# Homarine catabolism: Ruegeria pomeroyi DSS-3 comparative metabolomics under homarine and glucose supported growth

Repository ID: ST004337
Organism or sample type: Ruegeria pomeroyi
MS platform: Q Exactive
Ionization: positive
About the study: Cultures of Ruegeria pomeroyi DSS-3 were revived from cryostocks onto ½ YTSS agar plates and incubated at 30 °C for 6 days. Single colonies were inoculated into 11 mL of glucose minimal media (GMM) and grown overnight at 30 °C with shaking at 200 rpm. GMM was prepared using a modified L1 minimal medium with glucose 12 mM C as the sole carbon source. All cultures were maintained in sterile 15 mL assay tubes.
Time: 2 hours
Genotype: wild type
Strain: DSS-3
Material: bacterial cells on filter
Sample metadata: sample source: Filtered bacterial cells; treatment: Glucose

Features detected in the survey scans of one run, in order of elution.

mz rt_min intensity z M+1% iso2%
431.033 11.29 1.9e5 1 15 -
209.038 11.29 6.3e4 - - -
89.071 11.29 4.7e4 - - -
146.093 11.29 3.5e4 - - -
235.081 11.29 2.8e4 - - -
173.081 11.29 2.6e4 - - -
133.061 11.30 1.0e5 - - -
453.015 11.30 1.0e5 - - -
339.345 11.30 8.3e4 - - -
67.042 11.30 3.3e4 - - -
278.995 11.30 2.7e4 - - -
332.562 11.32 1.4e5 - - -
397.019 11.32 6.4e4 - - -
724.083 11.32 5.9e4 - - -
138.969 11.32 3.6e4 - - -
352.259 11.32 3.2e4 - - -
140.021 11.32 2.4e4 - - -
127.062 11.32 2.2e4 - - -
166.065 11.33 1.0e5 - - -
136.062 11.33 8.7e4 - - -
708.080 11.33 6.4e4 - - -
278.903 11.33 3.7e4 - - -
115.123 11.33 3.5e4 - - -
764.075 11.35 5.1e4 - - -
243.048 11.35 3.3e4 - - -
136.022 11.35 3.3e4 - - -
229.199 11.35 3.2e4 - - -
203.053 11.35 2.7e4 - - -
139.050 11.35 2.2e4 - - -
675.105 11.36 4.1e4 - - -
63.064 11.36 3.8e4 - - -
88.051 11.36 3.0e4 - - -
86.097 11.36 2.1e4 - - -
156.102 11.36 2.0e4 - - -
138.066 11.38 3.1e4 - - -
355.074 11.38 2.6e4 - - -
266.075 11.38 2.5e4 - - -
286.249 11.38 2.1e4 - - -
129.066 11.39 1.4e5 - - -
295.096 11.39 1.2e5 - - -
244.093 11.39 7.9e4 - - -
217.082 11.39 4.8e4 - - -
261.121 11.39 4.8e4 - - -
233.038 11.39 4.5e4 - - -
91.055 11.39 3.7e4 - - -
240.143 11.39 3.1e4 - - -
159.077 11.39 1.8e4 - - -
162.076 11.41 1.5e5 - - -
250.051 11.41 1.2e5 - - -
117.114 11.41 2.9e4 - - -
336.326 11.41 2.2e4 - - -
212.053 11.43 1.2e5 - - -
145.985 11.43 5.6e4 - - -
855.130 11.43 4.6e4 - - -
214.006 11.43 3.4e4 - - -
93.045 11.43 3.3e4 - - -
125.107 11.43 2.8e4 - - -
92.071 11.43 2.3e4 - - -
190.071 11.44 1.5e5 - - -
112.112 11.44 5.9e4 - - -
140.038 11.44 4.6e4 - - -
241.079 11.46 4.8e4 - - -
85.042 11.46 4.4e4 - - -
203.103 11.46 4.0e4 - - -
274.274 11.46 3.9e4 - - -
97.077 11.49 7.5e4 - - -
190.050 11.49 6.2e4 - - -
85.077 11.49 5.8e4 - - -
207.998 11.50 8.5e4 - - -
220.101 11.50 5.0e4 - - -
141.000 11.52 9.4e4 - - -
223.096 11.55 1.1e5 - - -
112.051 11.55 6.0e4 - - -
296.117 11.58 1.2e5 - - -
369.005 11.58 9.5e4 - - -
352.057 11.58 7.6e4 - - -
100.076 11.59 1.5e5 - - -
147.092 11.59 9.7e4 - - -
95.025 11.63 1.5e5 - - -
177.055 11.64 1.4e5 - - -
73.040 11.64 8.1e4 - - -
304.015 11.66 1.6e5 - - -
82.066 11.66 1.5e5 - - -
325.997 11.66 1.3e5 - - -
123.822 11.66 7.9e4 - - -
211.056 11.67 1.7e5 - - -
81.045 11.67 1.5e5 - - -
226.780 11.67 1.5e5 - - -
105.045 11.67 8.4e4 - - -
480.114 11.68 1.7e5 - - -
248.020 11.68 1.2e5 - - -
268.060 11.70 1.4e5 - - -
227.034 11.72 1.9e5 - - -
318.085 11.72 1.7e5 - - -
107.061 11.72 1.7e5 - - -
79.042 11.73 1.4e5 - - -
296.117 11.73 1.2e5 - - -
94.046 11.75 1.1e5 - - -
249.108 11.76 1.7e5 - - -
464.136 11.76 1.6e5 - - -
248.113 11.76 1.5e5 - - -
202.071 11.76 1.4e5 - - -
164.143 11.76 1.0e5 - - -
194.118 11.76 9.3e4 - - -
102.128 11.76 7.1e4 - - -
319.080 11.76 6.6e4 - - -
241.080 11.78 1.4e5 - - -
130.159 11.81 1.1e5 - - -
102.034 11.81 8.1e4 - - -
233.113 11.81 5.9e4 - - -
355.164 11.81 5.8e4 - - -
138.092 11.83 8.8e4 - - -
94.066 11.83 7.1e4 - - -
176.139 11.83 4.9e4 - - -
486.118 11.83 4.0e4 - - -
546.181 11.84 1.7e5 - - -
392.116 11.84 1.2e5 - - -
245.113 11.84 6.7e4 - - -
375.139 11.84 6.6e4 - - -
141.074 11.84 5.9e4 - - -
169.080 11.86 4.7e4 - - -
91.051 11.86 4.4e4 - - -
88.113 11.86 4.1e4 - - -
355.042 11.86 3.3e4 - - -
588.234 11.88 1.5e5 - - -
731.302 11.88 1.0e5 - - -
133.059 11.88 8.9e4 - - -
395.117 11.88 5.5e4 - - -
161.107 11.88 4.9e4 - - -
493.063 11.88 4.8e4 - - -
247.093 11.88 4.1e4 - - -
379.150 11.89 1.9e5 - - -
88.076 11.89 1.7e5 - - -
337.153 11.89 1.2e5 - - -
87.045 11.89 1.0e5 - - -
250.051 11.89 7.4e4 - - -
102.046 11.89 6.8e4 - - -
89.042 11.89 6.4e4 - - -
214.006 11.89 5.2e4 - - -
118.123 11.89 4.7e4 - - -
367.094 11.89 3.6e4 - - -
294.206 11.89 3.0e4 - - -
230.248 11.89 2.9e4 - - -
119.083 11.89 2.2e4 - - -
105.074 11.91 1.1e5 - - -
144.066 11.91 5.8e4 - - -
367.991 11.91 5.7e4 - - -
540.164 11.91 5.2e4 - - -
285.119 11.91 4.4e4 - - -
281.080 11.91 3.1e4 - - -
89.035 11.91 2.8e4 - - -
193.028 11.91 2.8e4 - - -
301.132 11.91 2.8e4 - - -
515.045 11.91 2.6e4 - - -
84.912 11.91 2.2e4 - - -
69.034 11.91 2.1e4 - - -
568.163 11.91 2.1e4 - - -
270.002 11.91 2.0e4 - - -
235.081 11.91 1.9e4 - - -
60.067 11.92 3.7e4 - - -
91.055 11.92 3.7e4 - - -
744.129 11.92 3.1e4 - - -
175.123 11.92 2.9e4 - - -
137.116 11.92 2.8e4 - - -
336.326 11.92 2.4e4 - - -
139.050 11.92 2.2e4 - - -
95.061 11.94 1.9e5 - - -
117.066 11.94 1.7e5 - - -
140.082 11.94 1.5e5 - - -
112.087 11.94 1.5e5 - - -
100.076 11.94 1.4e5 - - -
103.087 11.94 1.4e5 - - -
113.071 11.94 1.3e5 - - -
126.066 11.94 1.2e5 - - -
122.072 11.94 1.2e5 - - -
99.056 11.94 1.2e5 - - -
110.072 11.94 1.1e5 - - -
114.066 11.94 1.1e5 - - -
124.087 11.94 1.0e5 - - -
131.082 11.94 1.0e5 - - -
127.087 11.94 9.7e4 - - -
111.056 11.94 9.3e4 - - -
115.087 11.94 8.8e4 - - -
109.076 11.94 8.3e4 - - -
145.097 11.94 7.8e4 - - -
138.066 11.94 7.8e4 - - -
156.077 11.94 7.2e4 - - -
129.066 11.94 7.0e4 - - -
113.046 11.94 6.9e4 - - -
99.092 11.94 6.5e4 - - -
113.108 11.94 6.4e4 - - -
145.986 11.94 6.2e4 - - -
162.009 11.94 6.2e4 - - -
88.040 11.94 6.0e4 - - -
85.077 11.94 5.7e4 - - -
146.093 11.94 5.3e4 - - -
141.066 11.94 5.3e4 - - -
100.087 11.94 4.2e4 - - -
151.097 11.94 3.9e4 - - -
115.051 11.94 3.7e4 - - -
210.058 11.94 3.6e4 - - -
157.097 11.94 3.6e4 - - -
139.087 11.94 3.4e4 - - -
153.077 11.94 3.2e4 - - -
103.051 11.94 3.1e4 - - -
132.077 11.94 3.1e4 - - -
95.050 11.94 2.9e4 - - -
172.097 11.94 2.5e4 - - -
96.081 11.94 2.3e4 - - -
315.301 11.94 2.3e4 - - -
191.111 11.94 2.2e4 - - -
226.053 11.94 2.0e4 - - -
243.207 11.94 2.0e4 - - -
154.086 11.94 1.6e4 - - -
162.076 11.96 1.6e5 - - -
344.014 11.96 3.7e4 - - -
240.142 11.96 2.7e4 - - -
536.165 11.96 2.4e4 - - -
228.232 11.96 2.0e4 - - -
261.121 11.97 7.2e4 - - -
488.201 11.97 4.0e4 - - -
389.973 11.97 2.7e4 - - -
233.038 11.99 5.2e4 - - -
532.165 11.99 3.9e4 - - -
193.095 11.99 2.6e4 - - -
375.037 11.99 2.2e4 - - -
232.004 11.99 2.0e4 - - -
122.081 11.99 1.8e4 - - -
365.977 12.00 2.1e4 - - -
341.027 12.00 2.0e4 - - -
249.016 12.00 1.7e4 - - -
280.103 12.02 2.4e4 - - -
156.991 12.04 1.3e5 - - -
111.092 12.04 1.2e5 - - -
112.087 12.04 1.2e5 - - -
115.087 12.04 8.6e4 - - -
103.087 12.04 7.6e4 - - -
109.076 12.04 6.9e4 - - -
128.082 12.04 6.2e4 - - -
138.066 12.04 5.6e4 - - -
154.098 12.04 5.5e4 - - -
100.051 12.04 5.4e4 - - -
156.077 12.04 5.3e4 - - -
179.035 12.04 5.3e4 - - -
136.087 12.04 5.2e4 - - -
155.118 12.04 1.8e4 - - -
198.124 12.04 1.8e4 - - -
155.054 12.04 1.8e4 - - -
231.098 12.04 1.6e4 - - -
88.040 12.05 1.6e5 - - -
74.024 12.05 5.7e4 - - -
116.035 12.05 5.0e4 - - -
319.045 12.05 2.5e4 - - -
289.052 12.05 2.4e4 - - -
157.061 12.05 1.8e4 - - -
235.000 12.05 1.7e4 - - -
325.049 12.07 5.0e4 1 20 -
199.991 12.07 4.9e4 - - -
347.044 12.07 4.5e4 - - -
238.067 12.07 3.8e4 - - -
219.023 12.07 3.6e4 - - -
355.010 12.07 2.3e4 - - -
217.989 12.07 2.2e4 - - -
369.026 12.07 2.1e4 - - -
325.061 12.07 1.8e4 - - -
303.067 12.08 5.0e4 - - -
333.028 12.08 3.6e4 - - -
212.022 12.10 4.7e4 - - -
193.983 12.10 4.1e4 - - -
311.034 12.10 2.7e4 - - -
197.041 12.10 2.3e4 - - -
307.096 12.10 2.1e4 - - -
66.035 12.10 2.1e4 - - -
254.045 12.12 2.9e4 - - -
351.961 12.12 1.9e4 - - -
213.018 12.12 1.6e4 - - -
188.128 12.13 1.9e4 - - -
185.128 12.13 1.8e4 - - -
141.000 12.15 5.9e4 - - -
335.064 12.15 4.1e4 - - -
198.085 12.15 3.4e4 - - -
400.887 12.15 3.2e4 - - -
560.079 12.15 1.7e4 - - -
310.113 12.17 4.4e4 - - -
176.103 12.18 6.5e4 - - -
140.037 12.18 3.7e4 - - -
198.037 12.18 2.8e4 - - -
203.114 12.18 2.7e4 - - -
258.109 12.18 2.2e4 - - -
159.076 12.20 4.1e4 - - -
227.064 12.20 3.4e4 - - -
354.096 12.20 2.2e4 - - -
376.078 12.20 1.7e4 - - -
396.916 12.20 1.7e4 - - -
320.083 12.22 7.9e4 1 15 -
328.112 12.22 6.7e4 - - -
250.092 12.22 5.0e4 - - -
339.115 12.22 3.0e4 - - -
173.021 12.22 2.5e4 - - -
320.071 12.22 1.6e4 - - -
306.130 12.23 1.5e5 1 14 -
314.075 12.23 4.0e4 - - -
236.072 12.23 3.1e4 - - -
98.985 12.23 3.0e4 - - -
342.065 12.25 3.1e4 - - -
355.093 12.25 1.8e4 - - -
114.559 12.27 1.7e4 - - -
246.156 12.29 3.1e4 - - -
182.997 12.29 1.8e4 - - -
275.135 12.30 2.9e4 - - -
189.005 12.32 6.4e4 - - -
141.000 12.32 5.2e4 - - -
222.022 12.32 3.0e4 - - -
311.057 12.32 2.4e4 - - -
265.041 12.32 1.7e4 - - -
292.081 12.32 1.6e4 - - -
162.998 12.33 8.7e4 - - -
227.082 12.33 7.3e4 - - -
243.059 12.33 3.4e4 - - -
223.056 12.33 3.0e4 - - -
184.980 12.33 2.9e4 - - -
330.089 12.33 2.4e4 - - -
239.034 12.33 1.8e4 - - -
218.150 12.33 1.7e4 - - -
307.031 12.33 1.6e4 - - -
314.064 12.33 1.6e4 - - -
116.071 12.35 1.2e5 - - -
98.061 12.35 8.5e4 - - -
316.188 12.35 5.7e4 - - -
248.030 12.35 1.8e4 - - -
326.064 12.35 1.8e4 - - -
202.033 12.35 1.8e4 - - -
226.047 12.37 5.2e4 - - -
154.053 12.37 3.2e4 - - -
325.043 12.39 4.1e4 - - -
360.150 12.40 4.8e4 - - -
216.995 12.42 1.4e5 - - -
195.013 12.42 6.0e4 - - -
190.057 12.42 3.3e4 - - -
277.053 12.42 2.5e4 - - -
127.025 12.43 8.9e4 - - -
182.970 12.43 4.7e4 - - -
175.027 12.43 1.7e4 - - -
365.106 12.45 1.5e5 1 17 -
115.123 12.45 5.2e4 - - -
170.012 12.45 3.6e4 - - -
232.969 12.45 2.5e4 - - -
214.057 12.45 2.2e4 - - -
258.021 12.45 1.8e4 - - -
172.024 12.47 3.2e4 - - -
238.977 12.47 2.0e4 - - -
381.079 12.47 1.9e4 - - -
384.998 12.47 1.7e4 - - -
212.975 12.49 5.1e4 1 26 -
251.051 12.49 4.7e4 - - -
137.984 12.49 4.0e4 - - -
206.967 12.49 3.7e4 - - -
112.062 12.49 3.5e4 - - -
267.029 12.49 2.8e4 - - -
60.067 12.49 2.8e4 - - -
232.006 12.49 2.7e4 - - -
120.056 12.49 2.1e4 - - -
94.546 12.49 1.9e4 - - -
273.033 12.49 1.9e4 - - -
134.097 12.49 1.6e4 - - -
60.058 12.50 1.6e5 - - -
235.092 12.50 1.2e5 1 11 -
105.043 12.50 8.1e4 - - -
358.996 12.50 1.6e4 - - -
271.999 12.50 1.6e4 - - -
257.074 12.52 1.8e4 - - -
232.019 12.54 2.4e4 - - -
191.996 12.54 2.2e4 - - -
299.121 12.55 1.5e5 1 11 -
321.103 12.55 4.7e4 - - -
117.114 12.55 2.4e4 - - -
340.135 12.55 1.7e4 - - -
157.170 12.55 1.6e4 - - -
93.045 12.57 2.5e4 - - -
259.129 12.57 1.8e4 - - -
545.149 12.57 1.7e4 - - -
60.058 12.60 1.7e5 - - -
250.178 12.60 2.5e4 - - -
192.175 12.62 1.6e4 - - -
138.091 12.64 6.4e4 - - -
86.061 12.65 1.2e5 - - -
250.094 12.65 3.3e4 - - -
106.053 12.65 2.4e4 - - -
180.087 12.67 7.9e4 - - -
392.116 12.67 2.5e4 - - -
138.091 12.68 5.5e4 - - -
262.103 12.68 1.7e4 - - -
399.128 12.70 7.5e4 - - -
141.000 12.70 6.4e4 - - -
588.234 12.70 3.2e4 - - -
439.108 12.70 2.0e4 - - -
730.298 12.70 2.0e4 - - -
375.139 12.70 1.6e4 - - -
144.102 12.70 1.6e4 - - -
262.074 12.70 1.6e4 - - -
